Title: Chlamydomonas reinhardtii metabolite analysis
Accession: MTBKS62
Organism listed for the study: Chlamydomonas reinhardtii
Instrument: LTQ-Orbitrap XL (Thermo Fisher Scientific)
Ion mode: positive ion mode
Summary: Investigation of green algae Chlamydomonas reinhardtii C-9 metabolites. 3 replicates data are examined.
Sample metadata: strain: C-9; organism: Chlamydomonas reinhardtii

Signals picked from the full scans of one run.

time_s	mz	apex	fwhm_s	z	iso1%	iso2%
860	472.0136	4.7e4	14	-	-	-
860	330.8942	4.5e4	19	-	-	-
860	294.9388	4.2e4	19	-	-	-
860	374.0368	3.8e4	14	-	-	-
860	309.0875	3.4e4	12	-	-	-
860	458.8605	3.3e4	48	-	-	-
860	420.8636	3.0e4	14	-	-	-
863	240.9249	1.9e5	54	-	-	-
863	219.0975	1.5e5	15	-	-	-
863	229.1410	1.2e5	77	-	-	-
863	238.0743	9.5e4	16	-	-	-
863	246.1447	7.8e4	16	-	-	-
863	217.1046	7.6e4	98	-	-	-
863	201.0870	7.2e4	13	-	-	-
863	272.1912	4.4e4	62	-	-	-
863	908.8937	3.1e4	35	-	-	-
867	311.9831	1.9e5	13	-	-	-
867	290.0011	1.4e5	13	-	-	-
867	150.0646	1.1e5	13	-	-	-
867	363.0330	7.3e4	16	-	-	-
867	281.9936	6.3e4	16	-	-	-
867	235.1751	5.8e4	68	-	-	-
870	305.9750	1.7e5	13	-	-	-
870	214.0062	9.9e4	16	-	-	-
870	275.1083	7.3e4	13	-	-	-
870	276.1031	6.1e4	20	-	-	-
873	465.8902	1.7e5	17	-	-	-
873	379.0069	1.5e5	10	-	-	-
873	381.8868	1.4e5	13	-	-	-
873	393.0071	1.3e5	10	-	-	-
873	414.9890	8.2e4	10	-	-	-
873	449.9161	8.0e4	13	-	-	-
873	471.8561	6.5e4	17	-	-	-
873	321.9489	5.7e4	13	-	-	-
873	325.1046	5.1e4	88	-	-	-
873	275.9855	4.8e4	13	-	-	-
873	209.9963	4.8e4	13	-	-	-
873	455.8823	4.3e4	13	-	-	-
873	441.9075	3.9e4	13	-	-	-
873	433.9001	3.6e4	17	-	-	-
876	296.8130	1.9e5	24	-	-	-
876	526.7573	1.8e5	17	-	-	-
876	413.8766	1.7e5	13	-	-	-
876	481.8641	1.7e5	13	-	-	-
876	594.7447	1.7e5	20	-	-	-
876	381.9288	1.4e5	17	-	-	-
876	374.8084	1.4e5	17	-	-	-
876	448.7618	1.3e5	20	-	-	-
876	359.9048	1.2e5	13	-	-	-
876	549.8516	1.1e5	17	-	-	-
876	565.8254	1.1e5	13	-	-	-
876	497.8380	1.1e5	10	-	-	-
876	600.7105	9.2e4	20	-	-	-
876	678.7062	8.6e4	17	-	-	-
876	458.7698	8.5e4	17	-	-	-
876	225.9703	7.7e4	17	-	-	-
876	331.9134	7.1e4	13	-	-	-
876	247.9522	6.7e4	13	-	-	-
876	487.8300	6.6e4	17	-	-	-
876	449.8742	6.1e4	17	-	-	-
876	533.8776	6.1e4	17	-	-	-
876	263.9260	5.9e4	13	-	-	-
876	376.8065	5.7e4	14	-	-	-
876	465.8480	5.6e4	13	-	-	-
876	664.7300	5.4e4	20	-	-	-
876	555.8174	5.2e4	13	-	-	-
876	617.8388	4.9e4	17	-	-	-
876	291.9595	4.8e4	13	-	-	-
876	680.7041	4.7e4	17	-	-	-
876	639.7787	4.7e4	13	-	-	-
876	464.7357	4.6e4	17	-	-	-
876	694.6798	4.5e4	14	-	-	-
876	483.8621	4.2e4	13	-	-	-
876	542.7312	4.2e4	14	-	-	-
876	612.7165	3.9e4	14	-	-	-
876	479.8636	3.9e4	13	-	-	-
876	1139.5900	3.6e4	72	-	-	-
876	460.7678	3.5e4	17	-	-	-
876	924.3452	3.3e4	27	2	58	-
876	517.9037	3.2e4	13	-	-	-
876	623.8050	3.2e4	17	-	-	-
880	578.7708	1.8e5	23	-	-	-
880	344.8587	1.5e5	27	-	-	-
880	662.7322	1.2e5	17	-	-	-
880	444.7939	1.1e5	17	-	-	-
880	646.7582	1.1e5	20	-	-	-
880	584.7367	9.9e4	24	-	-	-
880	176.8940	9.8e4	40	-	-	-
880	380.7743	8.8e4	17	-	-	-
880	746.6934	7.5e4	17	-	-	-
880	326.8445	7.3e4	30	-	-	-
880	532.7232	7.3e4	17	-	-	-
880	528.7554	6.6e4	17	-	-	-
880	730.7197	6.6e4	20	-	-	-
880	434.7859	6.1e4	24	-	-	-
880	450.7599	6.1e4	17	-	-	-
880	596.7426	5.4e4	17	-	-	-
880	814.6812	5.4e4	17	-	-	-
880	616.6845	4.9e4	20	-	-	-
880	298.8112	4.9e4	24	-	-	-
880	830.6550	4.7e4	17	-	-	-
880	762.6673	4.4e4	17	-	-	-
880	668.6982	4.3e4	20	-	-	-
880	736.6856	4.2e4	24	-	-	-
880	480.8336	4.0e4	24	-	-	-
880	648.7562	3.8e4	20	-	-	-
880	882.6689	3.7e4	17	-	-	-
880	684.6722	3.5e4	17	-	-	-
880	752.6598	3.5e4	20	-	-	-
880	382.7725	3.3e4	20	-	-	-
880	748.6912	3.3e4	17	-	-	-
880	898.6425	3.3e4	20	-	-	-
880	698.7718	3.1e4	17	-	-	-
883	562.7968	1.6e5	23	-	-	-
883	516.7492	1.3e5	24	-	-	-
883	214.8499	9.2e4	27	-	-	-
883	198.8759	9.2e4	43	-	-	-
883	332.8105	8.2e4	30	-	-	-
883	496.8075	8.1e4	24	-	-	-
883	848.3706	8.0e4	46	-	-	-
883	366.7986	7.8e4	20	-	-	-
883	630.7842	7.6e4	23	-	-	-
883	350.8246	7.3e4	27	-	-	-
883	310.8286	6.9e4	36	-	-	-
883	242.8833	6.4e4	40	-	-	-
883	714.7457	4.6e4	20	-	-	-
883	798.7073	4.3e4	20	-	-	-
883	518.7473	4.2e4	24	-	-	-
883	564.7948	4.2e4	24	-	-	-
883	272.8727	3.8e4	55	-	-	-
883	916.3578	3.7e4	43	-	-	-
883	890.3518	3.4e4	43	-	-	-
883	720.7116	3.4e4	20	-	-	-
883	636.7503	3.2e4	27	-	-	-
883	438.7537	3.0e4	24	-	-	-
887	416.8139	1.8e5	30	-	-	-
887	500.7752	1.5e5	27	-	-	-
887	484.8013	1.1e5	30	-	-	-
887	310.8706	1.1e5	30	-	-	-
887	226.9094	9.8e4	97	-	-	-
887	462.8614	9.5e4	27	-	-	-
887	400.8400	9.4e4	30	-	-	-
887	568.7627	9.1e4	27	-	-	-
887	400.7978	8.5e4	27	-	-	-
887	282.8372	8.5e4	27	-	-	-
887	546.8228	8.3e4	27	-	-	-
887	316.8365	8.3e4	72	-	-	-
887	830.8952	6.6e4	72	-	-	-
887	882.3643	6.2e4	36	2	68	-
887	416.7718	5.3e4	24	-	-	-
887	652.7240	5.0e4	20	-	-	-
887	552.7888	5.0e4	27	-	-	-
887	874.3775	5.0e4	75	1	37	-
887	502.7734	4.8e4	24	-	-	-
887	586.7346	3.9e4	24	-	-	-
887	506.7411	3.9e4	27	-	-	-
887	522.7152	3.8e4	20	-	-	-
887	422.7798	3.6e4	20	-	-	-
887	530.8489	3.5e4	24	-	-	-
887	396.8720	3.4e4	24	-	-	-
887	468.7854	3.4e4	20	-	-	-
887	602.7086	3.3e4	20	-	-	-
887	334.8507	3.2e4	72	-	-	-
887	614.8104	3.0e4	30	-	-	-
890	840.3836	1.5e5	72	-	-	-
890	245.1149	1.3e5	72	-	-	-
890	1125.6366	8.1e4	75	-	-	-
890	266.8633	5.7e4	33	-	-	-
890	418.8121	4.0e4	27	-	-	-
890	176.9361	3.7e4	27	-	-	-
893	294.8546	1.6e5	65	-	-	-
893	160.9201	5.8e4	78	-	-	-
897	279.9385	1.6e5	17	-	-	-
897	415.9132	1.6e5	20	-	-	-
897	399.9393	1.4e5	23	-	-	-
897	483.9007	1.1e5	20	-	-	-
897	431.8872	8.4e4	20	-	-	-
897	499.8746	8.4e4	20	-	-	-
897	405.9052	7.7e4	20	-	-	-
897	353.8918	7.0e4	23	-	-	-
897	233.0785	6.5e4	106	-	-	-
897	567.8621	6.4e4	20	-	-	-
897	551.8881	5.8e4	20	-	-	-
897	363.8998	5.8e4	17	-	-	-
897	505.8406	5.2e4	20	-	-	-
897	573.8280	5.2e4	17	-	-	-
897	583.8361	5.1e4	13	-	-	-
897	349.9239	4.5e4	20	-	-	-
897	437.8531	4.4e4	17	-	-	-
897	333.9500	4.2e4	20	-	-	-
897	641.8156	4.1e4	17	-	-	-
897	635.8497	3.8e4	17	-	-	-
897	515.8485	3.4e4	20	-	-	-
897	414.8134	3.4e4	78	-	-	-
897	417.9116	3.1e4	17	-	-	-
897	535.9142	3.1e4	20	-	-	-
900	347.9259	1.9e5	23	-	-	-
900	219.0975	1.5e5	26	-	-	-
900	321.0433	1.3e5	16	-	-	-
900	337.0173	1.1e5	13	-	-	-
900	232.0168	1.1e5	23	-	-	-
900	337.9179	1.1e5	20	-	-	-
900	467.9267	8.7e4	20	-	-	-
900	421.8792	8.7e4	20	-	-	-
900	383.9654	7.7e4	20	-	-	-
900	848.8721	7.1e4	46	2	62	-
900	405.0046	6.3e4	16	-	-	-
900	383.9233	5.8e4	20	-	-	-
900	331.9099	5.8e4	20	-	-	-
900	472.9921	5.7e4	13	-	-	-
900	321.9439	5.7e4	23	-	-	-
900	489.8667	5.6e4	23	-	-	-
900	435.8947	5.1e4	20	-	-	-
900	488.9660	5.1e4	16	-	-	-
900	419.9209	5.1e4	23	-	-	-
900	305.0694	5.0e4	16	-	-	-
900	1126.6396	4.9e4	75	-	-	-
900	456.9760	4.6e4	16	-	-	-
900	473.8927	4.4e4	20	-	-	-
900	389.9313	4.2e4	23	-	-	-
900	441.0022	4.1e4	16	-	-	-
900	266.2325	4.0e4	91	-	-	-
900	557.8541	4.0e4	23	-	-	-
900	473.8505	4.0e4	20	-	-	-
900	420.9786	3.7e4	13	-	-	-
900	540.9797	3.7e4	13	-	-	-
900	556.9536	3.5e4	13	-	-	-
900	494.9320	3.5e4	13	-	-	-
900	900.3635	3.5e4	100	-	-	-
900	352.9912	3.2e4	13	-	-	-
900	281.9365	3.2e4	17	-	-	-
900	457.0182	3.2e4	13	-	-	-
900	908.3510	3.1e4	62	2	110	-
900	472.9499	3.0e4	13	-	-	-
903	282.1196	1.6e5	29	1	12	-
903	840.8850	1.2e5	91	2	56	-
903	283.9881	1.0e5	20	-	-	-
903	300.0041	6.6e4	20	-	-	-
903	389.0307	4.5e4	13	-	-	-
903	367.9494	4.3e4	23	-	-	-
903	457.8766	3.7e4	20	-	-	-
903	224.1856	3.1e4	87	-	-	-
906	874.8789	3.7e4	88	-	-	-
910	256.8988	8.7e4	75	-	-	-
910	209.9565	7.9e4	22	-	-	-
910	271.9519	7.0e4	19	-	-	-
910	889.3722	5.5e4	75	-	-	-
910	320.0753	5.4e4	42	-	-	-
910	843.2539	5.0e4	45	1	41	-
910	287.9257	4.6e4	22	-	-	-
910	261.9700	4.6e4	22	-	-	-
910	297.9673	4.2e4	19	-	-	-
910	1139.6054	3.9e4	36	-	-	-
910	151.9510	3.4e4	16	-	-	-
910	277.9439	3.2e4	19	-	-	-
910	1139.7043	3.1e4	75	1	68	45
910	423.9005	2.9e4	22	-	-	-
913	193.9826	1.9e5	19	-	-	-
913	178.0086	1.3e5	19	-	-	-
913	313.9413	7.3e4	22	-	-	-
913	329.9152	4.9e4	22	-	-	-
913	283.9518	4.5e4	19	-	-	-
913	215.9645	3.4e4	19	-	-	-
913	255.9779	3.3e4	16	-	-	-
913	355.9132	3.0e4	19	-	-	-
913	245.9959	3.0e4	19	-	-	-
916	299.9257	4.9e4	25	-	-	-
916	335.9232	4.4e4	19	-	-	-
919	282.0485	4.5e4	38	-	-	-
922	488.1973	7.6e4	19	-	-	-
922	325.0429	6.1e4	51	-	-	-
922	510.1791	5.1e4	19	-	-	-
922	889.8739	4.7e4	78	-	-	-
922	526.1530	3.1e4	13	-	-	-
925	278.8807	1.8e5	84	-	-	-
925	203.1026	1.3e5	19	-	-	-
925	194.1175	6.5e4	255	-	-	-
925	384.8239	6.3e4	81	-	-	-
925	235.1749	5.8e4	90	-	-	-
929	368.8500	6.3e4	51	-	-	-
929	406.1317	5.8e4	19	-	-	-
929	552.7888	4.1e4	35	-	-	-
932	300.8626	8.2e4	54	-	-	-
932	235.1859	6.8e4	115	-	-	-
932	398.8394	3.9e4	64	-	-	-
932	384.1498	3.7e4	19	-	-	-
935	191.1026	1.8e5	23	-	-	-
935	294.8967	6.9e4	57	-	-	-
935	1146.7539	6.3e4	90	-	-	-
935	362.0858	4.7e4	26	-	-	-
935	900.8651	3.3e4	71	-	-	-
938	240.9248	8.3e4	80	-	-	-
938	462.8614	7.9e4	48	-	-	-
938	468.8274	6.4e4	48	-	-	-
938	183.9746	5.4e4	80	-	-	-
938	536.8148	4.2e4	42	-	-	-
938	530.8489	3.9e4	45	-	-	-
945	316.8786	1.8e5	54	-	-	-
945	452.8534	6.0e4	38	-	-	-
945	274.1396	3.8e4	100	-	-	-
945	860.4060	3.5e4	105	-	-	-
945	514.8749	3.3e4	32	-	-	-
948	310.9127	1.8e5	100	-	-	-
948	262.9068	1.5e5	67	-	-	-
948	378.9001	1.4e5	42	-	-	-
948	232.9174	1.4e5	54	-	-	-
948	210.9354	1.3e5	67	-	-	-
948	300.9047	1.0e5	45	-	-	-
948	384.8660	8.3e4	54	-	-	-
948	230.1135	7.8e4	22	-	-	-
948	362.9262	7.4e4	29	-	-	-
948	446.8874	7.3e4	42	-	-	-
948	368.8921	5.3e4	41	-	-	-
948	520.8409	4.2e4	32	-	-	-
948	352.8761	3.5e4	51	-	-	-
951	218.1135	1.3e5	19	-	-	-
951	278.9227	6.5e4	54	-	-	-
951	262.1760	5.1e4	19	-	-	-
951	870.3945	4.2e4	119	2	82	-
951	284.8887	3.8e4	57	-	-	-
951	892.3760	3.4e4	95	-	-	-
954	1223.0043	7.2e4	57	-	-	-
954	410.1590	3.7e4	19	-	-	-
954	435.1669	3.1e4	107	-	-	-
954	180.0866	3.0e4	28	-	-	-
958	277.1028	1.4e5	16	-	-	-
958	194.1023	7.2e4	16	-	-	-
958	266.0746	6.4e4	57	-	-	-
958	1221.6679	6.4e4	57	3	198	-
958	206.1023	6.1e4	19	-	-	-
958	187.0713	3.1e4	22	-	-	-
961	249.1080	8.1e4	15	-	-	-
961	553.5953	5.5e4	76	-	-	-
961	1621.8196	5.1e4	38	-	-	-
961	1608.7996	3.8e4	19	1	98	-
961	1614.1550	3.4e4	25	3	160	-
961	1223.3388	3.3e4	57	-	-	-
964	1590.1582	9.3e4	41	-	-	-
964	859.4034	7.1e4	114	2	93	-
964	1586.4837	6.3e4	25	3	231	-
964	1602.4756	4.9e4	35	-	-	-
964	1609.1342	4.8e4	19	-	-	-
964	843.4540	4.1e4	95	1	44	-
964	230.9431	4.1e4	48	-	-	-
964	1602.8094	3.7e4	19	-	-	-
964	1579.5087	3.6e4	32	3	262	-
964	1147.7570	3.3e4	90	-	-	-
964	1641.4608	3.1e4	22	-	-	-
964	1607.1259	2.9e4	25	-	-	-
967	1573.8327	1.9e5	28	3	250	-
967	1581.1566	1.8e5	31	3	263	-
967	1181.1279	1.7e5	28	2	76	-
967	171.0053	1.7e5	60	-	-	-
967	1222.6703	1.2e5	54	1	17	-
967	235.1756	6.6e4	41	-	-	-
967	1609.4686	5.2e4	19	-	-	-
967	1622.1537	4.2e4	22	-	-	-
967	1607.1646	3.2e4	25	-	-	-
967	1607.8327	3.1e4	19	-	-	-
967	810.3843	3.0e4	51	2	107	-
967	1600.1368	3.0e4	12	1	105	-
970	1589.8239	1.3e5	38	1	21	-
970	1222.3363	1.2e5	66	-	-	-
970	1180.8771	1.1e5	25	2	146	-
970	1601.4735	5.2e4	28	3	166	-
970	1621.4836	3.7e4	41	1	64	-
970	1642.1278	3.6e4	16	-	-	-
970	1616.4612	3.3e4	28	-	-	-
970	1616.7948	3.2e4	35	-	-	-
970	1616.1267	3.1e4	10	1	70	-
970	1607.4977	3.0e4	28	-	-	-
970	1586.0830	3.0e4	22	-	-	-
973	1180.6270	6.2e4	22	-	-	-
973	1603.8103	6.1e4	35	1	35	-
973	1623.1905	5.4e4	13	-	-	-
973	342.9889	4.8e4	16	-	-	-
973	1186.3719	3.6e4	28	2	177	-
976	259.0276	1.1e5	13	-	-	-
976	310.9988	9.6e4	16	-	-	-
976	169.0583	9.3e4	13	-	-	-
976	289.0171	9.1e4	13	-	-	-
976	327.0150	7.2e4	16	-	-	-
976	275.0015	6.2e4	16	-	-	-
976	1604.1441	6.1e4	29	-	-	-
976	326.9729	6.1e4	16	-	-	-
976	1604.4787	3.5e4	32	-	-	-
976	386.9939	3.3e4	13	-	-	-
976	408.9759	3.0e4	13	-	-	-
980	204.0978	1.0e5	19	-	-	-
980	318.0647	7.9e4	13	-	-	-
980	582.2001	3.9e4	22	-	-	-
980	1611.8030	3.3e4	32	-	-	-
980	560.2184	3.3e4	19	-	-	-
983	277.0382	1.5e5	13	-	-	-
983	881.3851	6.0e4	117	1	61	-
983	293.0120	5.2e4	13	-	-	-
983	1608.8446	4.8e4	13	3	197	-
983	1206.7389	4.2e4	13	1	61	-
983	396.9970	4.1e4	13	-	-	-
983	884.9185	3.3e4	16	-	-	-
